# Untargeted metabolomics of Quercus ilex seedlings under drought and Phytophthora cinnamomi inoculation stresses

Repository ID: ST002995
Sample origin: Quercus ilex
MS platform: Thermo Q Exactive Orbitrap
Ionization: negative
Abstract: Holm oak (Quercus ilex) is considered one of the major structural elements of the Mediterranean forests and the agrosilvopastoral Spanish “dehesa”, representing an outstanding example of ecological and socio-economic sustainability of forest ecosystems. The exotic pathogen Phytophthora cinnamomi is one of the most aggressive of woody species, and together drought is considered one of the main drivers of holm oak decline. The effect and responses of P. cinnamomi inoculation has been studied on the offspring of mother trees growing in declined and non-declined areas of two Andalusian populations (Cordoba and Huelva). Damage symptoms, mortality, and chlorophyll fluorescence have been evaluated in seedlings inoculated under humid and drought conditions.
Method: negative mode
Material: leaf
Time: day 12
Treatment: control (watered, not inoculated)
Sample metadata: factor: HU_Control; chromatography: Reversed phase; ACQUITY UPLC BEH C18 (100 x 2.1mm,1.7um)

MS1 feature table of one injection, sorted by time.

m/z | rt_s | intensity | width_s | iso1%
443.154 | 345 | 9.1e5 | 3 | -
289.071 | 345 | 8.5e5 | 3 | -
339.142 | 345 | 1.3e6 | 3 | -
545.184 | 345 | 1.2e6 | 3 | 27
577.080 | 346 | 2.9e6 | 3 | 24
531.075 | 346 | 2.2e6 | 3 | 24
461.072 | 346 | 2.0e6 | 3 | 23
561.065 | 346 | 1.5e6 | 3 | 25
455.177 | 346 | 1.3e6 | 3 | 22
261.126 | 346 | 9.7e5 | 3 | -
575.174 | 346 | 8.7e5 | 3 | 25
298.983 | 346 | 5.5e6 | 3 | 11
112.981 | 346 | 2.8e6 | 3 | -
765.094 | 346 | 1.9e6 | 2 | 39
144.923 | 346 | 1.6e6 | 34 | -
651.248 | 346 | 8.3e5 | 3 | 31
377.181 | 346 | 3.5e6 | 4 | 21
316.993 | 346 | 2.3e6 | 3 | 15
331.009 | 346 | 2.1e6 | 3 | 20
349.020 | 346 | 9.6e5 | 3 | -
307.139 | 347 | 1.7e6 | 3 | 12
603.005 | 347 | 1.4e6 | 2 | 28
368.986 | 347 | 1.3e6 | 4 | 17
445.169 | 347 | 8.3e5 | 4 | 21
451.164 | 347 | 3.6e6 | 3 | 23
343.139 | 347 | 2.0e6 | 3 | 16
481.114 | 347 | 1.3e6 | 3 | 25
623.219 | 347 | 1.1e6 | 3 | 33
549.101 | 348 | 2.5e6 | 2 | 27
489.159 | 348 | 1.8e6 | 3 | -
433.114 | 348 | 1.7e6 | 3 | 26
501.161 | 348 | 1.6e6 | 3 | 24
653.206 | 348 | 1.3e6 | 4 | 32
465.197 | 348 | 1.1e6 | 5 | 23
539.213 | 348 | 4.7e6 | 4 | 31
435.108 | 348 | 4.1e6 | 3 | 28
549.122 | 348 | 3.8e6 | 3 | 24
563.234 | 348 | 1.5e6 | 3 | 27
547.106 | 348 | 1.3e6 | 2 | 24
629.220 | 348 | 1.1e6 | 3 | 24
317.066 | 348 | 9.5e5 | 3 | 21
605.185 | 349 | 1.5e6 | 3 | 29
511.163 | 349 | 1.0e6 | 3 | 30
315.087 | 349 | 8.5e5 | 3 | 19
361.150 | 349 | 5.8e6 | 3 | 16
493.099 | 349 | 2.2e6 | 3 | 30
113.555 | 349 | 1.0e6 | 2 | -
112.420 | 349 | 1.0e6 | 3 | -
595.260 | 349 | 3.2e6 | 3 | 30
112.982 | 349 | 3.0e6 | 11 | -
599.104 | 349 | 8.8e5 | 3 | -
433.208 | 350 | 4.0e6 | 8 | 23
589.229 | 350 | 1.8e6 | 4 | -
207.102 | 350 | 1.5e6 | 3 | 16
621.237 | 350 | 1.3e6 | 3 | 28
567.208 | 350 | 3.1e6 | 3 | 31
597.218 | 350 | 1.9e6 | 3 | 32
635.195 | 350 | 1.4e6 | 3 | 26
461.106 | 350 | 9.8e5 | 7 | 22
551.213 | 350 | 9.4e5 | 3 | 32
225.113 | 350 | 8.5e5 | 3 | -
671.255 | 351 | 5.1e6 | 3 | 39
511.240 | 351 | 3.9e6 | 3 | 28
183.102 | 351 | 2.6e6 | 3 | 11
381.132 | 351 | 2.0e6 | 3 | 18
601.229 | 351 | 1.0e6 | 4 | 35
521.202 | 351 | 9.7e5 | 3 | 31
785.248 | 351 | 9.6e5 | 3 | 35
625.213 | 351 | 5.0e6 | 2 | 33
447.187 | 351 | 1.7e6 | 3 | 19
693.200 | 351 | 1.6e6 | 3 | 33
499.179 | 351 | 1.6e6 | 3 | 27
677.184 | 351 | 9.9e5 | 2 | 29
431.192 | 351 | 2.5e6 | 3 | 22
523.239 | 351 | 2.2e6 | 3 | 24
455.177 | 352 | 5.5e6 | 3 | 19
523.164 | 352 | 2.9e6 | 2 | 20
136.991 | 352 | 2.5e6 | 3 | -
611.255 | 352 | 1.4e6 | 6 | -
631.240 | 352 | 1.2e6 | 2 | 37
515.174 | 352 | 9.1e5 | 3 | 31
443.132 | 352 | 4.6e6 | 3 | 17
569.223 | 352 | 4.4e6 | 3 | 30
593.208 | 352 | 2.3e6 | 3 | 28
547.201 | 352 | 1.6e6 | 3 | 31
637.211 | 352 | 1.5e6 | 2 | 32
507.186 | 352 | 1.3e6 | 3 | 31
523.218 | 352 | 9.6e5 | 3 | 19
413.143 | 352 | 5.5e6 | 3 | 18
359.134 | 352 | 3.2e6 | 3 | 15
465.114 | 352 | 1.1e6 | 3 | 17
481.130 | 352 | 9.9e5 | 3 | -
691.317 | 352 | 9.2e5 | 2 | 41
241.156 | 353 | 6.1e6 | 3 | 14
809.381 | 353 | 1.5e6 | 2 | 44
173.082 | 353 | 1.4e6 | 3 | -
527.234 | 353 | 9.9e5 | 3 | 26
595.169 | 353 | 8.8e5 | 3 | 38
526.214 | 353 | 8.6e5 | 3 | 53
499.195 | 353 | 3.3e6 | 3 | 25
463.218 | 353 | 4.6e6 | 3 | 25
561.195 | 353 | 4.3e6 | 3 | 25
855.365 | 353 | 2.3e6 | 2 | 47
131.071 | 353 | 1.7e6 | 3 | -
555.208 | 354 | 4.4e6 | 3 | 29
555.170 | 354 | 2.2e6 | 3 | 27
441.176 | 354 | 1.5e6 | 3 | 23
973.427 | 354 | 1.3e6 | 3 | 53
607.179 | 354 | 7.7e6 | 3 | 28
577.189 | 354 | 7.1e6 | 3 | 32
629.114 | 354 | 5.3e6 | 3 | 33
1019.412 | 354 | 2.3e6 | 3 | 59
647.234 | 354 | 2.1e6 | 3 | 35
597.218 | 354 | 1.6e6 | 3 | 31
627.138 | 354 | 1.6e6 | 3 | 35
461.164 | 354 | 6.5e6 | 3 | 20
539.234 | 354 | 3.0e6 | 3 | 23
641.153 | 354 | 2.4e6 | 3 | 41
572.198 | 354 | 2.4e6 | 3 | 30
595.260 | 354 | 2.0e6 | 3 | 29
645.177 | 354 | 9.3e5 | 4 | 33
547.177 | 355 | 3.9e6 | 5 | 27
695.506 | 355 | 1.2e6 | 3 | 34
743.107 | 355 | 1.1e6 | 3 | 39
959.412 | 355 | 8.5e5 | 3 | 57
112.982 | 356 | 3.0e6 | 10 | -
713.096 | 356 | 2.2e6 | 3 | 29
331.139 | 356 | 1.5e6 | 3 | 18
547.070 | 356 | 1.1e6 | 3 | 28
661.195 | 356 | 1.0e6 | 3 | 38
593.208 | 356 | 4.0e6 | 3 | 26
372.250 | 356 | 2.6e6 | 3 | 25
113.555 | 356 | 8.6e5 | 3 | -
136.991 | 356 | 2.1e6 | 3 | -
567.208 | 357 | 5.7e6 | 3 | 34
440.237 | 357 | 1.8e6 | 3 | 21
635.195 | 357 | 1.8e6 | 3 | 31
599.234 | 357 | 9.9e5 | 3 | 39
518.193 | 357 | 9.4e5 | 3 | -
589.229 | 357 | 1.8e6 | 3 | 39
649.250 | 357 | 9.6e5 | 3 | 29
525.160 | 357 | 8.9e5 | 3 | 35
361.150 | 357 | 3.2e6 | 4 | 17
467.177 | 357 | 3.0e6 | 3 | 23
603.244 | 358 | 4.4e6 | 3 | 36
597.276 | 358 | 2.6e6 | 3 | 33
503.177 | 358 | 1.0e6 | 3 | 27
521.184 | 358 | 6.5e6 | 3 | 24
625.213 | 358 | 1.4e6 | 3 | 38
583.166 | 358 | 7.2e6 | 3 | 29
112.982 | 358 | 2.7e6 | 3 | -
110.976 | 358 | 2.5e6 | 2 | -
419.134 | 358 | 2.3e6 | 3 | 26
537.161 | 358 | 2.1e6 | 3 | 31
505.169 | 358 | 1.8e6 | 3 | 18
551.270 | 358 | 1.3e6 | 3 | 33
743.234 | 358 | 1.2e6 | 3 | 43
533.127 | 359 | 2.4e6 | 3 | 26
429.153 | 359 | 1.9e6 | 4 | 19
651.154 | 359 | 1.8e6 | 3 | 29
367.152 | 359 | 1.8e6 | 4 | 22
443.169 | 359 | 1.3e6 | 3 | 24
393.155 | 359 | 1.0e6 | 3 | 26
605.148 | 359 | 8.8e5 | 3 | 34
113.989 | 359 | 8.1e6 | 5 | -
473.130 | 359 | 2.3e6 | 3 | 21
497.224 | 359 | 1.3e6 | 3 | 30
579.227 | 360 | 6.3e6 | 3 | 26
473.165 | 360 | 1.4e6 | 10 | 28
465.233 | 360 | 1.2e6 | 3 | 26
563.212 | 360 | 1.6e6 | 2 | 19
501.211 | 360 | 1.5e6 | 3 | 19
493.229 | 360 | 1.1e6 | 3 | 24
113.556 | 360 | 9.6e5 | 5 | -
112.419 | 360 | 9.4e5 | 6 | -
112.981 | 360 | 2.9e6 | 7 | -
417.140 | 360 | 1.2e6 | 3 | 20
471.187 | 360 | 6.1e6 | 3 | 25
591.150 | 360 | 4.5e6 | 3 | 32
403.160 | 360 | 3.4e6 | 3 | 24
539.174 | 360 | 3.4e6 | 3 | 27
423.296 | 360 | 9.6e5 | 3 | 27
435.108 | 361 | 4.7e6 | 3 | 28
431.192 | 361 | 4.6e6 | 7 | 22
499.180 | 361 | 3.2e6 | 7 | 27
319.139 | 361 | 2.9e6 | 3 | 17
549.101 | 361 | 2.4e6 | 3 | 30
465.119 | 361 | 1.2e6 | 3 | 35
537.218 | 361 | 1.0e6 | 4 | 27
585.176 | 361 | 8.4e5 | 7 | 20
517.190 | 361 | 3.8e6 | 3 | 24
547.179 | 361 | 2.2e6 | 3 | 22
551.213 | 361 | 9.9e5 | 3 | 38
563.193 | 362 | 1.0e6 | 3 | 29
112.420 | 362 | 8.6e5 | 4 | -
345.155 | 362 | 3.9e6 | 3 | 20
519.171 | 362 | 3.5e6 | 3 | 26
547.239 | 362 | 3.0e6 | 3 | 27
615.226 | 362 | 1.4e6 | 3 | 26
503.140 | 362 | 1.1e6 | 3 | 26
587.234 | 362 | 9.2e5 | 3 | 31
555.170 | 362 | 8.9e5 | 4 | -
525.197 | 362 | 8.8e5 | 3 | 28
447.093 | 362 | 3.6e6 | 3 | 24
112.982 | 362 | 2.9e6 | 7 | -
515.174 | 362 | 1.6e6 | 3 | 23
587.159 | 362 | 1.1e6 | 3 | 25
485.179 | 362 | 1.1e6 | 3 | 23
113.557 | 362 | 9.6e5 | 2 | -
112.982 | 363 | 2.9e6 | 8 | -
212.911 | 363 | 1.1e6 | 66 | -
511.145 | 363 | 1.3e6 | 3 | 25
523.218 | 363 | 2.8e6 | 3 | 28
413.108 | 363 | 1.2e6 | 3 | -
743.107 | 364 | 7.1e6 | 3 | 35
696.363 | 364 | 4.1e6 | 3 | 48
662.389 | 364 | 2.9e6 | 3 | 35
393.176 | 364 | 2.6e6 | 4 | 19
627.408 | 364 | 2.5e6 | 3 | 32
682.348 | 364 | 1.9e6 | 3 | 49
635.253 | 364 | 1.4e6 | 3 | 28
505.193 | 364 | 1.3e6 | 3 | 35
727.091 | 364 | 1.3e6 | 3 | 40
665.091 | 364 | 1.2e6 | 3 | 37
651.096 | 364 | 1.2e6 | 3 | 35
676.395 | 364 | 1.1e6 | 3 | 41
637.211 | 364 | 8.9e5 | 3 | 30
214.145 | 364 | 2.4e6 | 3 | 13
569.184 | 364 | 1.1e6 | 3 | 35
537.254 | 365 | 4.0e6 | 3 | 26
461.164 | 365 | 1.8e6 | 5 | 20
481.169 | 365 | 1.3e6 | 3 | 28
541.174 | 365 | 1.0e6 | 3 | 34
113.989 | 365 | 7.9e6 | 12 | -
413.181 | 365 | 1.1e6 | 3 | 23
429.176 | 365 | 1.1e6 | 3 | 28
813.297 | 366 | 3.2e6 | 3 | 48
521.202 | 366 | 1.5e6 | 3 | 31
649.250 | 366 | 1.5e6 | 3 | 33
635.195 | 366 | 9.9e5 | 3 | 27
549.122 | 366 | 4.0e6 | 3 | 28
481.135 | 366 | 3.0e6 | 3 | 28
525.160 | 366 | 2.1e6 | 3 | 28
603.244 | 366 | 1.9e6 | 3 | 33
447.056 | 366 | 1.8e6 | 3 | 25
551.270 | 366 | 1.3e6 | 3 | 27
441.197 | 366 | 9.4e5 | 3 | 21
579.111 | 366 | 9.0e5 | 3 | 30
435.129 | 366 | 3.4e6 | 3 | 23
465.119 | 366 | 1.8e6 | 3 | 33
503.117 | 366 | 9.6e5 | 3 | 24
361.150 | 367 | 1.5e6 | 6 | -
435.187 | 367 | 7.1e6 | 3 | 20
445.169 | 367 | 3.8e6 | 3 | 20
423.296 | 367 | 1.3e6 | 3 | 23
389.124 | 367 | 1.1e6 | 3 | -
575.195 | 367 | 8.9e5 | 8 | 27
473.166 | 367 | 3.5e6 | 3 | 28
157.087 | 367 | 1.5e6 | 3 | -
403.114 | 367 | 1.2e6 | 3 | 24
541.153 | 367 | 1.1e6 | 3 | 21
701.266 | 367 | 9.9e5 | 3 | 34
429.153 | 367 | 9.3e5 | 3 | -
174.956 | 368 | 5.4e6 | 14 | -
343.139 | 368 | 3.4e6 | 3 | 20
569.223 | 368 | 2.8e6 | 3 | 33
617.223 | 368 | 2.0e6 | 3 | 34
249.080 | 368 | 1.4e6 | 3 | -
639.205 | 368 | 1.1e6 | 3 | 36
469.193 | 368 | 5.6e6 | 3 | 19
487.216 | 368 | 5.5e6 | 3 | 23
403.160 | 368 | 2.8e6 | 3 | 22
379.197 | 368 | 2.2e6 | 3 | 18
421.280 | 368 | 2.1e6 | 3 | 31
537.179 | 368 | 2.0e6 | 3 | 28
563.233 | 368 | 1.4e6 | 4 | 26
467.168 | 369 | 3.5e6 | 3 | 25
112.982 | 369 | 2.9e6 | 9 | -
505.098 | 369 | 2.3e6 | 3 | 25
591.227 | 369 | 1.9e6 | 3 | 31
537.197 | 369 | 1.7e6 | 3 | 34
557.223 | 369 | 1.4e6 | 3 | -
501.143 | 369 | 1.3e6 | 3 | 34
289.111 | 369 | 1.2e6 | 3 | -
521.165 | 369 | 9.0e5 | 3 | 38
405.167 | 369 | 4.1e6 | 3 | 21
432.186 | 369 | 1.1e6 | 3 | 22
473.202 | 369 | 1.9e6 | 3 | 29
587.234 | 369 | 1.4e6 | 3 | 30
507.187 | 369 | 1.0e6 | 3 | 32
203.129 | 370 | 3.6e6 | 3 | 11
112.982 | 370 | 3.2e6 | 9 | -
531.184 | 370 | 2.6e6 | 3 | -
541.185 | 370 | 2.0e6 | 3 | 25
461.202 | 370 | 1.1e6 | 5 | 25
619.200 | 370 | 7.5e6 | 3 | 30
503.177 | 370 | 6.1e6 | 3 | 26
507.207 | 370 | 3.9e6 | 5 | 25
603.185 | 370 | 3.4e6 | 3 | 26
571.164 | 370 | 1.1e6 | 3 | 27
585.218 | 370 | 3.9e6 | 2 | 29
425.166 | 370 | 9.1e5 | 3 | 22
449.166 | 371 | 2.3e6 | 3 | 22
601.212 | 371 | 1.2e6 | 3 | -
533.187 | 371 | 1.2e6 | 3 | 26
371.134 | 371 | 9.0e5 | 3 | 22
405.178 | 371 | 1.5e6 | 3 | 20
515.080 | 371 | 1.4e6 | 3 | 30
495.172 | 371 | 1.2e6 | 3 | 26
499.182 | 371 | 1.0e6 | 4 | 28
447.187 | 371 | 4.8e6 | 4 | 24
607.200 | 371 | 4.4e6 | 3 | 27
613.119 | 371 | 3.3e6 | 3 | 31
485.127 | 371 | 3.1e6 | 3 | 20
637.190 | 371 | 2.6e6 | 3 | 27
575.190 | 371 | 2.4e6 | 3 | 35
629.244 | 371 | 1.2e6 | 3 | 38
191.035 | 372 | 2.1e6 | 3 | 11
857.302 | 372 | 1.9e6 | 3 | 58
561.216 | 372 | 1.7e6 | 4 | -
501.196 | 372 | 1.4e6 | 7 | 24
615.265 | 372 | 9.9e5 | 4 | 34
671.165 | 372 | 8.9e5 | 3 | 44
501.234 | 372 | 2.4e6 | 3 | 25
529.228 | 372 | 1.7e6 | 3 | 27
547.238 | 372 | 1.6e6 | 3 | -
615.227 | 372 | 1.0e6 | 4 | 35
583.201 | 372 | 8.8e5 | 3 | 36
503.140 | 373 | 3.2e6 | 3 | 24
533.223 | 373 | 1.7e6 | 3 | 24
532.184 | 373 | 8.6e5 | 6 | -
597.182 | 373 | 6.0e6 | 3 | 34
583.109 | 373 | 2.7e6 | 3 | 32
393.176 | 373 | 1.8e6 | 4 | 20
461.164 | 373 | 1.6e6 | 4 | 21
475.218 | 373 | 1.3e6 | 3 | 26
743.234 | 373 | 1.2e6 | 3 | 42
211.097 | 373 | 1.2e6 | 3 | -
665.169 | 373 | 3.5e6 | 3 | 31
387.090 | 373 | 3.0e6 | 3 | 16
175.025 | 373 | 1.4e6 | 4 | -
611.159 | 373 | 8.3e5 | 3 | 28
347.171 | 374 | 4.4e6 | 3 | 18
605.242 | 374 | 2.1e6 | 3 | 31
145.087 | 374 | 1.8e6 | 5 | 9
565.249 | 374 | 1.2e6 | 8 | -
635.231 | 374 | 1.1e6 | 3 | 23
519.111 | 374 | 1.1e6 | 3 | 22
112.420 | 374 | 8.9e5 | 10 | -
113.555 | 374 | 8.7e5 | 5 | -
645.276 | 374 | 1.1e6 | 3 | 34
509.166 | 375 | 8.7e5 | 3 | 32
433.169 | 375 | 8.4e5 | 6 | -
507.113 | 375 | 6.9e6 | 3 | 25
591.096 | 375 | 4.2e6 | 3 | 28
545.091 | 375 | 2.3e6 | 3 | 26
511.239 | 375 | 2.2e6 | 4 | -
365.181 | 375 | 1.4e6 | 6 | -
775.281 | 375 | 1.0e6 | 3 | 43
579.227 | 375 | 9.8e5 | 4 | 29
575.080 | 375 | 9.5e5 | 4 | 29
955.214 | 375 | 8.7e5 | 2 | 32
249.080 | 375 | 5.9e6 | 3 | 10
204.946 | 375 | 3.4e6 | 3 | 8
449.203 | 375 | 3.2e6 | 3 | 22
525.254 | 375 | 1.9e6 | 3 | 29
617.223 | 375 | 1.5e6 | 5 | 34
623.194 | 375 | 1.0e6 | 3 | 31
517.156 | 375 | 1.0e6 | 3 | 27
441.137 | 375 | 9.7e5 | 3 | -
287.150 | 375 | 9.4e5 | 3 | -
429.176 | 376 | 6.5e6 | 3 | 23
461.203 | 376 | 1.7e6 | 3 | -
491.083 | 376 | 1.4e6 | 3 | 30
512.203 | 376 | 9.7e5 | 3 | 31
463.218 | 376 | 1.7e6 | 3 | 29
417.082 | 376 | 2.9e6 | 3 | 24
507.278 | 376 | 1.4e6 | 6 | -
439.291 | 376 | 1.3e6 | 6 | 26
507.244 | 376 | 1.1e6 | 3 | 24
611.234 | 376 | 1.1e6 | 3 | 27
555.224 | 377 | 3.2e6 | 3 | 31
563.234 | 377 | 2.2e6 | 3 | 26
631.221 | 377 | 1.0e6 | 3 | 27
517.228 | 377 | 1.5e6 | 3 | 29
112.419 | 377 | 8.5e5 | 2 | -
685.232 | 377 | 3.5e6 | 3 | 33
557.239 | 378 | 4.8e6 | 4 | 34
441.197 | 378 | 2.1e6 | 3 | 24
423.296 | 378 | 1.2e6 | 5 | 24
669.217 | 378 | 1.1e6 | 3 | 36
509.184 | 378 | 1.1e6 | 3 | 29
221.947 | 378 | 2.1e6 | 27 | -
571.239 | 378 | 2.0e6 | 3 | 30
483.186 | 378 | 6.4e6 | 6 | 24
417.213 | 378 | 3.4e6 | 3 | 21
585.218 | 378 | 3.4e6 | 3 | 29
485.201 | 378 | 2.6e6 | 3 | 19
745.271 | 378 | 1.5e6 | 3 | 40
551.270 | 378 | 1.2e6 | 4 | 28
